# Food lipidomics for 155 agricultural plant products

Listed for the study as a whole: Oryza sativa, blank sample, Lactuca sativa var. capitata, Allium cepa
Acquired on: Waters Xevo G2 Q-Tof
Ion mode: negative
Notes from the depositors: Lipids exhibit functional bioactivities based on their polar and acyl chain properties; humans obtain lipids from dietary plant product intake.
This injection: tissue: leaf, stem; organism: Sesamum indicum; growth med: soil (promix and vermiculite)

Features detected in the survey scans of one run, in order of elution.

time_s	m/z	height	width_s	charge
826	142.885	1.6e2	4	-
826	134.866	4.4e2	2	-
827	169.879	1.2e2	2	-
827	130.039	2.7e2	2	-
827	100.933	1.6e2	2	-
828	278.737	2.9e2	2	-
828	144.886	1.4e2	3	-
828	320.717	3.4e2	1	-
828	182.923	2.5e2	3	-
828	107.024	2.0e2	3	-
828	219.847	6.2e2	3	-
828	111.008	1.9e2	1	-
828	180.930	1.7e2	2	-
828	189.859	1.4e2	5	-
828	221.842	4.1e2	2	-
829	132.869	3.7e2	3	-
829	180.916	1.4e2	2	-
829	134.865	4.7e2	4	-
830	197.809	1.8e2	2	-
830	261.892	1.4e2	3	-
830	261.898	1.3e2	2	-
830	180.924	2.4e2	4	-
831	214.883	1.2e2	2	-
831	162.841	1.8e2	2	-
831	182.920	1.8e2	9	-
831	125.872	1.6e2	2	-
831	141.869	1.6e2	2	-
832	144.885	1.6e2	3	-
832	187.861	1.3e2	4	-
832	320.716	4.6e2	3	-
832	195.811	1.9e2	2	-
832	322.715	4.2e2	4	-
832	134.862	4.1e2	1	-
833	145.054	1.4e2	3	-
833	174.955	1.2e2	3	-
833	261.891	1.7e2	4	-
833	341.051	1.8e2	3	-
834	137.010	2.4e2	1	-
834	199.804	1.2e2	4	-
834	136.862	3.8e2	3	-
